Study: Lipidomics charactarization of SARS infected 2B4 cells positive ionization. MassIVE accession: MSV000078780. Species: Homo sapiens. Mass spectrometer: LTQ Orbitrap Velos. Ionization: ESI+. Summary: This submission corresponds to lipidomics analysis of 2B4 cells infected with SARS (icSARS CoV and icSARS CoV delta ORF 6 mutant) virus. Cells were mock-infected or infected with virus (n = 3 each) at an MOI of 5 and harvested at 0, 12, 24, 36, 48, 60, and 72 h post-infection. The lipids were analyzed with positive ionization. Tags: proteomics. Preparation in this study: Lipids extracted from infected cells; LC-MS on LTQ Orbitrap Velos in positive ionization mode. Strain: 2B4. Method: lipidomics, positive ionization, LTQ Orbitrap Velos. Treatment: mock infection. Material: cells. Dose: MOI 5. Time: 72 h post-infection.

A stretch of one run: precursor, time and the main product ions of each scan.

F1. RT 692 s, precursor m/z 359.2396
m=197.0088;h=5 / m=271.1854;h=6 / m=285.0950;h=10 / m=299.1788;h=13 / m=303.1172;h=25 / m=313.2526;h=12 / m=315.1925;h=5 / m=317.1678;h=6 / m=321.3215;h=8 / m=323.2267;h=12 / m=326.9831;h=6 / m=331.2188;h=9 / m=341.1781;h=100 / m=342.1620;h=11

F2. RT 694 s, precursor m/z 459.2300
m=107.0490;h=1 / m=119.0854;h=100 / m=120.0887;h=51 / m=121.0921;h=13 / m=133.0646;h=3 / m=262.1562;h=1 / m=285.1213;h=3 / m=347.1393;h=5 / m=385.2105;h=34 / m=403.2029;h=17

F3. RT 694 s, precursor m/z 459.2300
m=119.0203;h=28 / m=120.0393;h=16 / m=121.0494;h=4 / m=323.1855;h=4 / m=339.1199;h=6 / m=385.1824;h=42 / m=389.1754;h=4 / m=403.2107;h=59 / m=413.1965;h=8 / m=415.3200;h=5 / m=423.3045;h=6 / m=441.2344;h=43 / m=442.1934;h=100 / m=450.6548;h=3

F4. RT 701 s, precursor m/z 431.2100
m=119.0586;h=19 / m=133.0098;h=16 / m=215.0533;h=15 / m=216.0655;h=15 / m=297.0883;h=23 / m=317.1162;h=54 / m=318.8842;h=24 / m=320.8974;h=45 / m=342.9978;h=15 / m=357.1724;h=54 / m=361.2135;h=26 / m=385.1730;h=27 / m=413.1841;h=100 / m=414.1558;h=40

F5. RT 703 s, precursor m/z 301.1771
m=203.1304;h=4 / m=227.0364;h=5 / m=231.1885;h=4 / m=240.1644;h=3 / m=241.1327;h=7 / m=245.1033;h=15 / m=255.1511;h=32 / m=257.2354;h=3 / m=259.1417;h=7 / m=265.1588;h=7 / m=273.1564;h=17 / m=282.1879;h=9 / m=283.1476;h=100 / m=284.1561;h=6

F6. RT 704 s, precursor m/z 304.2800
m=106.0401;h=13 / m=122.0321;h=6 / m=138.1022;h=5 / m=198.1431;h=4 / m=233.1543;h=3 / m=248.0519;h=8 / m=256.2381;h=7 / m=257.1982;h=4 / m=259.1231;h=4 / m=262.1422;h=3 / m=276.2068;h=4 / m=285.1542;h=7 / m=286.2257;h=100 / m=287.1099;h=34

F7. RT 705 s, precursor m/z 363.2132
m=177.0719;h=4 / m=195.0845;h=9 / m=249.1254;h=19 / m=259.1492;h=11 / m=263.0508;h=41 / m=271.2187;h=7 / m=289.2228;h=7 / m=293.1109;h=60 / m=307.1008;h=81 / m=317.2132;h=21 / m=327.1378;h=5 / m=333.1935;h=100 / m=335.2059;h=15 / m=345.1956;h=37

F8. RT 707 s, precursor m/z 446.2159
m=295.1593;h=4 / m=333.1435;h=6 / m=334.0573;h=4 / m=335.1142;h=4 / m=355.2421;h=4 / m=390.1600;h=4 / m=391.0816;h=3 / m=402.1993;h=3 / m=411.1761;h=6 / m=415.1744;h=27 / m=427.2009;h=5 / m=428.2378;h=15 / m=429.2047;h=100 / m=430.0782;h=18

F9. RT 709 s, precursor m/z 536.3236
m=115.0752;h=100 / m=149.0446;h=14 / m=157.0856;h=4 / m=167.0553;h=4 / m=184.0730;h=14 / m=189.0938;h=4 / m=223.0629;h=4 / m=281.0504;h=20 / m=299.0612;h=29 / m=344.9766;h=6 / m=359.0261;h=5 / m=415.0352;h=9 / m=460.9514;h=5 / m=520.9171;h=37

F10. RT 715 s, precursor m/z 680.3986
m=265.1597;h=5 / m=375.2065;h=2 / m=393.1752;h=6 / m=421.2635;h=4 / m=439.2390;h=7 / m=495.4465;h=2 / m=525.3004;h=3 / m=543.4188;h=2 / m=587.3412;h=10 / m=617.3825;h=2 / m=627.3669;h=2 / m=645.3608;h=100 / m=662.3754;h=9 / m=663.3929;h=28

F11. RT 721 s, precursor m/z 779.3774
m=209.0331;h=23 / m=327.2136;h=10 / m=365.2606;h=9 / m=401.2122;h=17 / m=493.2545;h=8 / m=594.5953;h=10 / m=611.3066;h=100 / m=719.5710;h=17 / m=720.5599;h=10 / m=723.3274;h=7 / m=744.4547;h=15 / m=761.3613;h=50 / m=762.3355;h=26 / m=779.3826;h=27

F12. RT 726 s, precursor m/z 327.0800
m=221.0925;h=16 / m=251.0371;h=14 / m=253.1608;h=69 / m=257.1134;h=18 / m=271.1243;h=38 / m=281.1606;h=55 / m=282.1728;h=7 / m=283.1830;h=15 / m=285.2055;h=7 / m=291.2042;h=44 / m=299.2587;h=10 / m=308.2136;h=14 / m=309.1924;h=100 / m=310.1844;h=10

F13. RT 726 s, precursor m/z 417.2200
m=111.0447;h=2 / m=119.0854;h=100 / m=120.0888;h=61 / m=121.0920;h=17 / m=133.0636;h=2 / m=167.1051;h=4 / m=205.0862;h=3 / m=223.0964;h=2 / m=265.1394;h=3 / m=288.2932;h=3 / m=346.9735;h=11 / m=347.2190;h=2 / m=360.9842;h=2 / m=361.1546;h=3

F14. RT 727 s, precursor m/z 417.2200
m=91.0215;h=4 / m=119.0437;h=100 / m=120.0376;h=71 / m=121.0362;h=18 / m=126.9653;h=7 / m=133.0133;h=6 / m=278.0648;h=5 / m=279.0609;h=8 / m=295.0980;h=6 / m=296.0859;h=18 / m=297.0800;h=25 / m=361.1657;h=5 / m=399.2011;h=22 / m=400.1913;h=6

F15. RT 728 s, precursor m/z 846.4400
m=415.2940;h=6 / m=432.3190;h=6 / m=503.5704;h=9 / m=531.4250;h=8 / m=564.3774;h=8 / m=661.6432;h=100 / m=731.6238;h=10 / m=783.3594;h=8 / m=786.4838;h=6 / m=791.4085;h=6 / m=793.4191;h=8 / m=811.4172;h=27 / m=828.2899;h=33 / m=829.4285;h=31

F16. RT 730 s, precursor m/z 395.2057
m=133.0374;h=3 / m=155.0950;h=20 / m=199.0685;h=3 / m=225.1163;h=100 / m=245.1043;h=5 / m=255.1033;h=3 / m=261.1082;h=4 / m=321.1882;h=8 / m=335.1728;h=3 / m=339.1544;h=3 / m=349.2367;h=4 / m=359.2704;h=3 / m=377.2300;h=16 / m=378.1834;h=2

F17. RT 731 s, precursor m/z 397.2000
m=97.0582;h=4 / m=111.1034;h=3 / m=119.0524;h=100 / m=133.0336;h=18 / m=150.9745;h=2 / m=199.0963;h=3 / m=229.0788;h=5 / m=247.1011;h=21 / m=263.0957;h=16 / m=277.1042;h=5 / m=341.2585;h=3 / m=351.2328;h=4 / m=361.2200;h=4 / m=379.1859;h=21

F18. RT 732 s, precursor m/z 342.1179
m=97.0293;h=44 / m=98.0168;h=52 / m=115.9945;h=50 / m=133.0105;h=100 / m=150.0139;h=23 / m=151.0142;h=33 / m=178.0090;h=10 / m=235.0576;h=21 / m=236.0685;h=17 / m=265.0851;h=47 / m=266.0822;h=20 / m=323.1927;h=38 / m=324.1380;h=60 / m=325.1461;h=12

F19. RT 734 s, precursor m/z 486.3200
m=227.0380;h=5 / m=339.2424;h=7 / m=395.1928;h=6 / m=396.1978;h=11 / m=397.1724;h=39 / m=399.3041;h=6 / m=412.2025;h=14 / m=413.2169;h=5 / m=430.5154;h=18 / m=440.2221;h=14 / m=450.1786;h=8 / m=451.2525;h=9 / m=468.2501;h=39 / m=469.2050;h=100

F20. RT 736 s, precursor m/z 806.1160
m=184.0730;h=22 / m=185.0594;h=18 / m=197.0702;h=10 / m=233.0261;h=36 / m=244.0877;h=5 / m=336.1135;h=5 / m=504.1696;h=5 / m=568.1330;h=33 / m=584.1271;h=5 / m=632.0944;h=59 / m=681.0699;h=9 / m=708.1262;h=10 / m=725.1279;h=23 / m=789.0897;h=100

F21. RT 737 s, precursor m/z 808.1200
m=184.0731;h=100 / m=185.0595;h=11 / m=197.0698;h=7 / m=233.0262;h=20 / m=234.0296;h=6 / m=568.1336;h=10 / m=570.1343;h=11 / m=632.0948;h=9 / m=633.0969;h=5 / m=634.0953;h=29 / m=683.0669;h=6 / m=710.1226;h=7 / m=727.1295;h=14 / m=791.0912;h=75

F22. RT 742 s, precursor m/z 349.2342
m=221.1264;h=2 / m=249.1232;h=67 / m=261.1250;h=3 / m=279.1187;h=100 / m=280.1104;h=1 / m=297.1109;h=1 / m=319.1581;h=6 / m=321.2137;h=6 / m=331.2045;h=18

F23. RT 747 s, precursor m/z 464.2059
m=316.1871;h=3 / m=317.2446;h=6 / m=341.2018;h=3 / m=385.2346;h=3 / m=387.2110;h=6 / m=391.1431;h=3 / m=408.1937;h=6 / m=418.2265;h=4 / m=428.3733;h=3 / m=429.2710;h=7 / m=442.7677;h=13 / m=446.2456;h=28 / m=447.1940;h=100 / m=455.7766;h=3

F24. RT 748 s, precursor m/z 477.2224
m=119.0853;h=100 / m=133.0640;h=7 / m=135.0797;h=14 / m=177.0896;h=13 / m=228.0074;h=6 / m=238.8894;h=7 / m=260.1098;h=6 / m=265.1115;h=6 / m=277.9438;h=6 / m=395.3299;h=5 / m=414.6757;h=5 / m=431.9353;h=5 / m=448.8364;h=5 / m=452.2285;h=6

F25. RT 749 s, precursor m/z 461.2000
m=97.0284;h=2 / m=119.0854;h=100 / m=120.0888;h=54 / m=133.0646;h=7 / m=134.0679;h=4 / m=135.0806;h=2 / m=151.0752;h=3 / m=152.0782;h=2

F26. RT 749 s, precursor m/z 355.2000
m=167.0676;h=1 / m=179.0676;h=4 / m=215.0441;h=8 / m=221.1508;h=44 / m=233.0547;h=1 / m=249.1458;h=48 / m=267.1562;h=3 / m=285.0095;h=6 / m=285.1230;h=7 / m=291.2292;h=4 / m=319.2238;h=100 / m=355.2005;h=19

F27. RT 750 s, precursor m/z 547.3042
m=119.0864;h=8 / m=120.9659;h=15 / m=207.9975;h=100 / m=209.0023;h=8 / m=215.0625;h=5 / m=219.0995;h=9 / m=221.1503;h=6 / m=227.2631;h=5 / m=233.1534;h=35 / m=261.2306;h=5 / m=269.1264;h=9 / m=339.2868;h=7 / m=340.2921;h=45 / m=532.5950;h=5

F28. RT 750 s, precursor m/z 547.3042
m=207.9555;h=79 / m=208.9243;h=15 / m=233.1191;h=16 / m=417.9827;h=18 / m=460.2434;h=22 / m=474.2397;h=43 / m=491.2318;h=19 / m=499.3557;h=16 / m=501.2431;h=17 / m=511.2292;h=18 / m=512.3414;h=16 / m=517.2548;h=41 / m=529.2632;h=100 / m=530.2633;h=74

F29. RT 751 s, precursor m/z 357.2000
m=179.0675;h=4 / m=217.0411;h=8 / m=221.1508;h=43 / m=222.1547;h=3 / m=249.1458;h=48 / m=250.1492;h=4 / m=267.1562;h=3 / m=287.0066;h=2 / m=287.1194;h=7 / m=291.2292;h=5 / m=319.2237;h=100 / m=320.2271;h=11 / m=321.2297;h=5 / m=357.1976;h=18

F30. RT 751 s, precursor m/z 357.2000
m=216.9857;h=2 / m=249.1157;h=3 / m=286.0989;h=2 / m=287.0966;h=12 / m=301.1464;h=2 / m=319.2057;h=100 / m=320.1935;h=21 / m=321.1915;h=7 / m=339.1811;h=3

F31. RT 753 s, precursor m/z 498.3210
m=102.0990;h=10 / m=272.0675;h=5 / m=313.2621;h=23 / m=357.2306;h=25 / m=393.2248;h=6 / m=421.1569;h=87 / m=422.1735;h=27 / m=441.1877;h=12 / m=442.2251;h=10 / m=452.2569;h=8 / m=462.2587;h=8 / m=463.2641;h=9 / m=480.2871;h=100 / m=481.2939;h=34

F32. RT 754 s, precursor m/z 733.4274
m=184.0271;h=100 / m=185.0074;h=17 / m=221.0776;h=16 / m=249.0721;h=10 / m=319.1858;h=74 / m=497.4274;h=1 / m=677.2704;h=1 / m=698.3672;h=3 / m=703.3033;h=2 / m=715.2634;h=6 / m=716.3350;h=6

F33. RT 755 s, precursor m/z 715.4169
m=110.0869;h=3 / m=135.0794;h=8 / m=173.0951;h=3 / m=179.0673;h=3 / m=184.0729;h=5 / m=204.8329;h=3 / m=221.1506;h=100 / m=249.1455;h=79 / m=319.2225;h=45 / m=340.1025;h=3 / m=387.8661;h=3 / m=431.2621;h=3 / m=597.1815;h=3 / m=635.0527;h=3

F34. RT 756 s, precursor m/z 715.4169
m=221.0962;h=15 / m=249.0912;h=12 / m=319.1945;h=100 / m=656.5556;h=1 / m=680.3450;h=3 / m=685.4139;h=1 / m=697.3293;h=6 / m=698.3598;h=15 / m=715.4262;h=3

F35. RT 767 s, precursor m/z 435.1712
m=119.0854;h=2 / m=147.0802;h=100 / m=157.1009;h=2 / m=267.0412;h=3 / m=283.0516;h=26 / m=315.0776;h=1 / m=323.1038;h=8 / m=359.1553;h=16 / m=379.1662;h=5 / m=403.1448;h=14

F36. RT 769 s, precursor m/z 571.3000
m=135.0288;h=55 / m=136.0283;h=32 / m=265.0741;h=17 / m=266.0873;h=24 / m=267.1104;h=13 / m=285.0970;h=67 / m=286.1155;h=92 / m=287.1343;h=51 / m=325.1607;h=48 / m=326.1549;h=100 / m=327.1535;h=95 / m=328.1625;h=43 / m=329.1697;h=29 / m=459.2240;h=13

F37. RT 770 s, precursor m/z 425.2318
m=119.0479;h=100 / m=133.0203;h=12 / m=141.0283;h=7 / m=151.0206;h=5 / m=161.0768;h=12 / m=171.0834;h=4 / m=187.0440;h=8 / m=215.0455;h=23 / m=233.0667;h=6 / m=275.1198;h=20 / m=291.1149;h=21 / m=365.1355;h=3 / m=407.2285;h=6 / m=408.3315;h=10

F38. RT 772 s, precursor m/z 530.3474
m=134.9912;h=6 / m=309.1802;h=6 / m=389.2614;h=7 / m=425.2852;h=9 / m=474.2102;h=7 / m=484.2629;h=10 / m=486.3757;h=8 / m=494.3529;h=6 / m=495.3069;h=16 / m=499.2740;h=10 / m=500.3714;h=13 / m=511.2681;h=15 / m=512.3695;h=100 / m=513.3037;h=76

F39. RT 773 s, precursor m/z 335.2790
m=87.0660;h=3 / m=127.0563;h=12 / m=133.0452;h=15 / m=171.0780;h=30 / m=175.0845;h=22 / m=191.0759;h=16 / m=209.0785;h=23 / m=215.1368;h=23 / m=233.1211;h=3 / m=259.1642;h=100 / m=265.1263;h=4 / m=277.1765;h=10 / m=303.1938;h=3 / m=317.2123;h=35

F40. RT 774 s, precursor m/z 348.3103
m=87.0291;h=10 / m=122.0902;h=9 / m=166.0699;h=38 / m=256.2378;h=100 / m=260.2553;h=11 / m=268.2843;h=14 / m=278.1204;h=9 / m=292.1172;h=38 / m=300.2754;h=55 / m=306.1966;h=21 / m=318.1976;h=11 / m=320.1826;h=11 / m=330.2299;h=100 / m=331.2670;h=38

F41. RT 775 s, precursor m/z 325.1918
m=107.0496;h=1 / m=135.0477;h=44 / m=173.0829;h=7 / m=191.0684;h=1 / m=265.1296;h=1 / m=269.1438;h=100 / m=279.1576;h=2 / m=281.1614;h=2 / m=283.1764;h=2 / m=289.1811;h=2 / m=293.1129;h=2 / m=297.1566;h=2 / m=306.2269;h=2 / m=307.2096;h=21

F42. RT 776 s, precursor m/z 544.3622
m=184.0359;h=4 / m=285.1202;h=6 / m=403.3058;h=10 / m=471.3488;h=9 / m=496.3261;h=40 / m=498.2549;h=5 / m=508.2999;h=5 / m=509.3710;h=9 / m=513.3009;h=4 / m=514.3326;h=69 / m=526.3070;h=100 / m=527.3199;h=62 / m=535.2643;h=4 / m=535.9316;h=5

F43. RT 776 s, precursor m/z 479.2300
m=133.0644;h=74 / m=147.0802;h=46 / m=225.0905;h=87 / m=226.0939;h=100 / m=227.1063;h=26 / m=228.1092;h=33 / m=233.1517;h=18 / m=247.1655;h=14 / m=401.9840;h=14 / m=405.1768;h=20 / m=409.1424;h=32 / m=419.9962;h=27 / m=460.9508;h=15 / m=461.0584;h=30

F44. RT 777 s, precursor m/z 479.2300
m=227.0635;h=17 / m=228.0662;h=18 / m=361.2021;h=4 / m=405.1641;h=9 / m=409.1128;h=9 / m=419.3061;h=5 / m=423.2018;h=17 / m=433.3079;h=8 / m=441.2795;h=4 / m=443.2304;h=8 / m=461.1463;h=100 / m=462.2019;h=83 / m=463.0000;h=5 / m=470.5715;h=11

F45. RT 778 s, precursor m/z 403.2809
m=222.1051;h=2 / m=270.2415;h=3 / m=291.1443;h=3 / m=292.1911;h=3 / m=333.2060;h=100 / m=333.8278;h=5 / m=343.2379;h=3 / m=347.1694;h=5 / m=357.2174;h=10 / m=361.2635;h=20 / m=365.2664;h=5 / m=367.2565;h=4 / m=385.2720;h=13 / m=386.1871;h=2

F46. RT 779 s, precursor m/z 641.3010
m=267.1932;h=61 / m=340.0112;h=20 / m=550.3282;h=7 / m=568.2708;h=5 / m=581.4377;h=5 / m=585.3085;h=11 / m=595.3407;h=9 / m=605.4667;h=8 / m=606.4064;h=15 / m=611.1405;h=20 / m=622.6565;h=7 / m=623.4667;h=62 / m=624.2745;h=100 / m=625.0427;h=6

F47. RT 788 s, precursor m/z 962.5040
m=209.0467;h=4 / m=493.2638;h=79 / m=737.3090;h=3 / m=777.4221;h=100 / m=778.3999;h=2 / m=924.1353;h=1 / m=944.7539;h=5 / m=945.5748;h=27

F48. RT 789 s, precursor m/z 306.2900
m=74.0789;h=3 / m=118.0512;h=2 / m=122.0517;h=16 / m=123.0246;h=6 / m=124.0493;h=2 / m=243.2915;h=1 / m=256.2626;h=9 / m=257.2561;h=100 / m=258.2443;h=26 / m=261.2400;h=2 / m=269.3342;h=2 / m=286.2971;h=2 / m=287.2787;h=40 / m=288.2509;h=14

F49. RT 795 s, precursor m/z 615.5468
m=256.2203;h=9 / m=286.2236;h=15 / m=304.2464;h=14 / m=311.2451;h=8 / m=312.2336;h=44 / m=330.2460;h=11 / m=356.3287;h=10 / m=433.3507;h=20 / m=479.2273;h=100 / m=480.2084;h=16 / m=555.4127;h=11 / m=585.0822;h=17 / m=597.2272;h=18 / m=598.3064;h=57

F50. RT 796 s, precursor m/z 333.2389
m=227.0392;h=5 / m=233.1125;h=81 / m=249.1268;h=6 / m=251.1847;h=7 / m=263.1315;h=48 / m=277.0975;h=17 / m=287.2353;h=12 / m=291.2115;h=8 / m=297.2527;h=8 / m=303.2018;h=16 / m=305.2263;h=11 / m=314.2742;h=15 / m=315.1844;h=100 / m=316.1608;h=6

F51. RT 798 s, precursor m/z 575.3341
m=259.0827;h=10 / m=265.1930;h=6 / m=299.1465;h=20 / m=301.1142;h=15 / m=390.3111;h=13 / m=515.3998;h=22 / m=519.3256;h=17 / m=529.3419;h=10 / m=539.2641;h=8 / m=540.2575;h=24 / m=545.3329;h=15 / m=557.3328;h=63 / m=558.3458;h=100 / m=567.0158;h=6

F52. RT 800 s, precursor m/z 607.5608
m=352.1617;h=21 / m=353.1600;h=28 / m=365.2415;h=15 / m=547.3851;h=6 / m=551.2607;h=25 / m=561.2682;h=8 / m=571.3525;h=5 / m=572.3802;h=21 / m=577.3054;h=11 / m=577.9206;h=5 / m=579.2847;h=6 / m=589.3143;h=52 / m=590.3791;h=100 / m=591.3386;h=6

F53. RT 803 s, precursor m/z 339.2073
m=135.0886;h=2 / m=239.0921;h=13 / m=247.2119;h=4 / m=253.0938;h=3 / m=265.2151;h=8 / m=269.0923;h=4 / m=277.1451;h=9 / m=279.1511;h=5 / m=283.1353;h=100 / m=295.1392;h=19 / m=303.2436;h=6 / m=320.2318;h=2 / m=321.2062;h=21 / m=322.2476;h=2

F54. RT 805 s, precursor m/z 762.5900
m=184.0152;h=100 / m=185.0020;h=28 / m=185.9880;h=10 / m=378.2376;h=3 / m=385.2351;h=1 / m=497.4340;h=1 / m=506.3510;h=1 / m=577.5333;h=23 / m=621.4881;h=3 / m=719.5380;h=2 / m=727.4016;h=4 / m=744.4089;h=4 / m=745.4594;h=7

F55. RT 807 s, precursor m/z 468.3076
m=184.0296;h=100 / m=379.2462;h=1 / m=450.2694;h=90 / m=451.2057;h=17

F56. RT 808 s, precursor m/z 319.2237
m=151.0532;h=1 / m=221.1092;h=17 / m=237.1500;h=2 / m=245.1452;h=1 / m=249.1381;h=100 / m=261.1904;h=1 / m=263.0849;h=6 / m=273.1742;h=3 / m=283.1842;h=1 / m=291.1941;h=11 / m=301.1715;h=21

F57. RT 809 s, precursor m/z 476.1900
m=339.2686;h=46 / m=340.2649;h=58 / m=342.1232;h=13 / m=353.2139;h=49 / m=367.1954;h=31 / m=371.2018;h=100 / m=405.2769;h=7 / m=417.3063;h=7 / m=420.2141;h=39 / m=430.3341;h=8 / m=438.2981;h=8 / m=441.2384;h=11 / m=458.2592;h=46 / m=459.2566;h=69

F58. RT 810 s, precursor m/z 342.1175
m=98.0370;h=11 / m=133.0108;h=100 / m=151.0153;h=32 / m=177.9963;h=14 / m=193.1431;h=5 / m=235.0920;h=6 / m=248.0540;h=10 / m=266.0716;h=29 / m=281.2350;h=5 / m=285.1429;h=18 / m=286.0986;h=8 / m=323.1962;h=20 / m=324.1523;h=50 / m=325.1409;h=7

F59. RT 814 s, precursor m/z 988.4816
m=235.0246;h=3 / m=292.2326;h=4 / m=493.3422;h=47 / m=519.2151;h=45 / m=737.3768;h=11 / m=803.4173;h=31 / m=911.6495;h=4 / m=926.7343;h=3 / m=927.6534;h=8 / m=928.6292;h=98 / m=953.6292;h=2 / m=970.5461;h=13 / m=971.6013;h=100 / m=972.3640;h=4

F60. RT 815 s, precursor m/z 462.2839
m=190.9997;h=5 / m=247.0525;h=40 / m=259.0817;h=14 / m=303.1233;h=8 / m=315.1295;h=13 / m=329.1152;h=22 / m=333.0186;h=21 / m=371.1381;h=55 / m=387.8554;h=3 / m=389.1317;h=100 / m=391.2086;h=3 / m=427.2227;h=27 / m=444.2101;h=12 / m=445.2019;h=33

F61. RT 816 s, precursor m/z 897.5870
m=121.0642;h=11 / m=131.0702;h=17 / m=133.0858;h=100 / m=147.0800;h=13 / m=149.0957;h=5 / m=165.0912;h=12 / m=175.0965;h=11 / m=177.1122;h=18 / m=191.1073;h=5 / m=193.1203;h=6 / m=247.2056;h=45 / m=273.2198;h=7 / m=289.2497;h=5 / m=291.2316;h=62

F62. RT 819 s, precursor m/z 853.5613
m=121.0643;h=10 / m=131.0699;h=16 / m=133.0857;h=100 / m=147.0800;h=11 / m=149.0957;h=5 / m=165.0910;h=13 / m=175.0955;h=8 / m=177.1123;h=20 / m=193.1221;h=5 / m=247.2052;h=44 / m=273.2217;h=10 / m=291.2312;h=74 / m=335.2573;h=6 / m=379.2849;h=5

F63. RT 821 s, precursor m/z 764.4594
m=156.9887;h=24 / m=184.0066;h=3 / m=229.0716;h=5 / m=271.0392;h=51 / m=385.0152;h=13 / m=403.2133;h=3 / m=499.2833;h=5 / m=623.5434;h=11 / m=687.3973;h=5 / m=704.4862;h=16 / m=729.3777;h=100 / m=730.2255;h=3 / m=746.4944;h=4 / m=747.5176;h=32

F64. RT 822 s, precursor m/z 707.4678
m=103.0390;h=6 / m=121.0646;h=3 / m=131.0708;h=3 / m=133.0855;h=27 / m=147.0794;h=4 / m=165.0909;h=6 / m=177.1110;h=6 / m=184.0730;h=100 / m=185.0766;h=19 / m=233.1896;h=9 / m=267.1805;h=2 / m=277.2163;h=14 / m=277.8639;h=3 / m=306.9887;h=2

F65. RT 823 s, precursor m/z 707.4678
m=184.0203;h=8 / m=185.0551;h=2 / m=647.4423;h=100 / m=671.4297;h=1 / m=677.2153;h=15 / m=677.9858;h=1 / m=689.5537;h=6 / m=690.4673;h=95

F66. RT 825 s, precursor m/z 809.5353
m=121.0646;h=8 / m=131.0700;h=8 / m=133.0856;h=57 / m=146.9816;h=9 / m=147.0802;h=6 / m=165.0907;h=9 / m=175.0964;h=5 / m=177.1120;h=13 / m=184.0730;h=100 / m=185.0767;h=9 / m=247.2051;h=26 / m=273.2202;h=5 / m=291.2313;h=40 / m=625.5151;h=6

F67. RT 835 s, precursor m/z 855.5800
m=291.2049;h=3 / m=309.1337;h=2 / m=335.2300;h=2 / m=353.1478;h=1 / m=397.2990;h=1 / m=441.2515;h=1 / m=711.4598;h=1 / m=749.5045;h=1 / m=793.6068;h=4 / m=794.6120;h=23 / m=795.5773;h=100 / m=837.5910;h=83 / m=838.5621;h=90 / m=839.3149;h=4

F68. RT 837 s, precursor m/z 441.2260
m=119.0375;h=100 / m=132.9787;h=8 / m=145.0713;h=9 / m=171.0154;h=4 / m=243.0443;h=18 / m=315.1630;h=6 / m=321.1198;h=50 / m=367.1710;h=11 / m=381.1975;h=8 / m=385.2060;h=6 / m=395.2128;h=5 / m=397.1799;h=8 / m=423.2654;h=30 / m=424.2690;h=15

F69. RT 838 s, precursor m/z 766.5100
m=103.0388;h=10 / m=121.0647;h=17 / m=131.0700;h=12 / m=133.0856;h=100 / m=147.0801;h=12 / m=149.0959;h=7 / m=165.0909;h=15 / m=177.1119;h=19 / m=184.0731;h=64 / m=247.2051;h=43 / m=248.2084;h=8 / m=291.2312;h=61 / m=292.2346;h=15 / m=625.5168;h=8

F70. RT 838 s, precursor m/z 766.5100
m=184.0235;h=1 / m=291.1856;h=2 / m=335.2094;h=1 / m=625.5300;h=13 / m=661.4565;h=1 / m=705.5220;h=6 / m=706.4909;h=73 / m=707.5248;h=2 / m=731.4658;h=1 / m=748.5778;h=3 / m=749.4995;h=100 / m=750.2274;h=4

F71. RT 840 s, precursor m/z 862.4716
m=505.2683;h=1 / m=661.3243;h=1 / m=677.5797;h=4 / m=726.5267;h=4 / m=775.6346;h=2 / m=801.8630;h=1 / m=806.4045;h=1 / m=816.4004;h=1 / m=826.4012;h=4 / m=827.5461;h=100 / m=828.6723;h=1 / m=832.4052;h=2 / m=844.4488;h=9 / m=845.4905;h=6

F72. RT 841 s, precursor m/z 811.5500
m=184.0503;h=3 / m=291.1969;h=3 / m=309.1609;h=1 / m=335.2433;h=2 / m=353.2101;h=1 / m=667.3981;h=1 / m=706.6254;h=1 / m=749.5787;h=3 / m=750.6509;h=9 / m=751.5464;h=68 / m=752.5495;h=1 / m=793.6051;h=54 / m=794.5395;h=100 / m=795.1827;h=5

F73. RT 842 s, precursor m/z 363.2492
m=195.0759;h=2 / m=233.1241;h=5 / m=263.1338;h=6 / m=293.1555;h=26 / m=303.1916;h=100 / m=303.8154;h=4 / m=307.1027;h=5 / m=317.1276;h=1 / m=327.1224;h=1 / m=331.2029;h=15 / m=333.2084;h=1 / m=345.1799;h=12

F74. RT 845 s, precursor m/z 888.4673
m=209.0860;h=2 / m=285.1765;h=1 / m=419.2204;h=9 / m=493.2573;h=100 / m=494.3086;h=1 / m=569.3611;h=8 / m=703.3906;h=47 / m=737.3296;h=30 / m=777.4213;h=71 / m=870.6219;h=4 / m=871.4407;h=11

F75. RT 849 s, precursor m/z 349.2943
m=89.0532;h=5 / m=127.0422;h=3 / m=131.0512;h=33 / m=147.0363;h=4 / m=149.0447;h=4 / m=205.0934;h=4 / m=215.1397;h=54 / m=223.1179;h=4 / m=233.1379;h=6 / m=273.1979;h=100 / m=279.1405;h=4 / m=291.2082;h=7 / m=303.1734;h=5 / m=331.2172;h=14

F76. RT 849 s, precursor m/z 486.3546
m=292.1711;h=14 / m=304.1602;h=13 / m=336.2515;h=9 / m=360.3079;h=9 / m=380.3664;h=9 / m=385.2296;h=13 / m=386.1935;h=27 / m=387.1680;h=16 / m=399.2302;h=100 / m=442.4469;h=9 / m=450.2979;h=24 / m=468.2950;h=38 / m=469.2561;h=49 / m=477.2065;h=11

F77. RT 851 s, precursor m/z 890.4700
m=493.3008;h=37 / m=494.2584;h=91 / m=495.2496;h=58 / m=704.3962;h=26 / m=705.4158;h=63 / m=737.7704;h=8 / m=738.5146;h=13 / m=739.3961;h=33 / m=778.4146;h=29 / m=779.4958;h=100 / m=854.5158;h=8 / m=855.4655;h=18 / m=872.5000;h=34 / m=873.5060;h=36

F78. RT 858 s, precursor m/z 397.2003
m=119.0669;h=33 / m=133.0439;h=7 / m=135.0190;h=5 / m=149.1035;h=5 / m=157.0551;h=4 / m=171.0838;h=7 / m=173.0616;h=7 / m=185.0450;h=4 / m=199.0670;h=17 / m=207.0681;h=11 / m=217.0776;h=12 / m=245.0941;h=4 / m=263.1010;h=100 / m=379.2219;h=4

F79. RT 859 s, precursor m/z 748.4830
m=91.0540;h=2 / m=101.0214;h=1 / m=119.0856;h=2 / m=156.9601;h=1 / m=184.0730;h=100 / m=185.0766;h=17 / m=186.0774;h=7 / m=266.2840;h=4 / m=282.9737;h=1 / m=317.8013;h=1 / m=323.3376;h=1 / m=364.2607;h=8 / m=378.4511;h=1 / m=385.2732;h=18

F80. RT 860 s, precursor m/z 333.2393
m=233.1451;h=16 / m=249.1338;h=6 / m=263.1720;h=100 / m=270.2766;h=7 / m=276.2234;h=5 / m=277.1649;h=13 / m=287.2204;h=10 / m=291.2398;h=4 / m=297.2291;h=7 / m=303.2221;h=31 / m=305.1912;h=8 / m=314.3202;h=23 / m=315.2177;h=89 / m=316.1643;h=5

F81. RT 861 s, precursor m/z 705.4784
m=121.0647;h=24 / m=131.0702;h=11 / m=133.0857;h=97 / m=147.0802;h=17 / m=149.0959;h=12 / m=163.1115;h=5 / m=165.0909;h=18 / m=175.0963;h=5 / m=177.1120;h=12 / m=184.0731;h=100 / m=193.1216;h=5 / m=247.2052;h=61 / m=273.2209;h=5 / m=291.2315;h=57

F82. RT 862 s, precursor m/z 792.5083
m=184.0269;h=16 / m=605.6546;h=3 / m=606.6033;h=5 / m=607.6152;h=24 / m=650.5972;h=3 / m=651.5857;h=94 / m=652.5626;h=2 / m=705.5120;h=5 / m=733.5885;h=5 / m=748.6464;h=3 / m=749.5609;h=100 / m=757.4291;h=2 / m=774.4923;h=5 / m=775.5207;h=5

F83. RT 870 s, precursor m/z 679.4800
m=90.0632;h=12 / m=103.0388;h=10 / m=121.0647;h=14 / m=131.0699;h=9 / m=133.0856;h=100 / m=134.0889;h=18 / m=147.0799;h=11 / m=165.0907;h=19 / m=166.0945;h=7 / m=177.1118;h=17 / m=247.2051;h=27 / m=248.2088;h=31 / m=291.2314;h=45 / m=292.2347;h=50

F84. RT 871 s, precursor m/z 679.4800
m=291.1663;h=2 / m=292.1686;h=1 / m=335.2144;h=1 / m=336.2162;h=1 / m=536.3216;h=2 / m=574.4119;h=1 / m=617.4485;h=1 / m=618.4761;h=3 / m=619.4297;h=18 / m=661.5333;h=27 / m=662.4282;h=100 / m=663.0883;h=4

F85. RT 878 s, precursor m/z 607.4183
m=165.0656;h=15 / m=265.2115;h=12 / m=266.2069;h=8 / m=267.1354;h=8 / m=431.3446;h=88 / m=547.3090;h=12 / m=548.3073;h=9 / m=551.2919;h=51 / m=561.2886;h=14 / m=571.4333;h=15 / m=572.3667;h=10 / m=577.3456;h=21 / m=589.3325;h=100 / m=590.3113;h=40

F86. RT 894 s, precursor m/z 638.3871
m=577.3986;h=3 / m=578.4980;h=4 / m=582.3239;h=2 / m=602.4042;h=2 / m=603.3983;h=2 / m=619.4328;h=5 / m=620.4478;h=100 / m=621.4181;h=36

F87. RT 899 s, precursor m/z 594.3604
m=534.4152;h=4 / m=559.3102;h=6 / m=576.4167;h=57 / m=577.4117;h=100

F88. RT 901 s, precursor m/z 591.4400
m=90.0629;h=12 / m=121.0646;h=23 / m=122.0679;h=8 / m=133.0856;h=100 / m=134.0890;h=24 / m=147.0802;h=11 / m=165.0908;h=29 / m=166.0943;h=13 / m=177.1117;h=21 / m=209.1168;h=11 / m=247.2051;h=26 / m=248.2086;h=29 / m=291.2313;h=40 / m=292.2350;h=54

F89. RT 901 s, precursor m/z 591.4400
m=448.2642;h=1 / m=530.4175;h=2 / m=531.4059;h=10 / m=573.5011;h=10 / m=574.3971;h=100 / m=575.0256;h=5

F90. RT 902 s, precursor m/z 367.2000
m=233.1507;h=3 / m=261.1458;h=22 / m=269.1274;h=7 / m=279.1564;h=1 / m=285.1223;h=2 / m=297.1224;h=87 / m=303.2290;h=5 / m=305.2031;h=1 / m=311.1783;h=1 / m=315.1328;h=7 / m=331.2237;h=53 / m=339.2054;h=6 / m=367.2003;h=100

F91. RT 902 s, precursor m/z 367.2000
m=285.0778;h=1 / m=293.2436;h=2 / m=297.1146;h=100 / m=311.1454;h=6 / m=331.2286;h=55 / m=339.2010;h=5 / m=348.2798;h=2 / m=349.2286;h=10
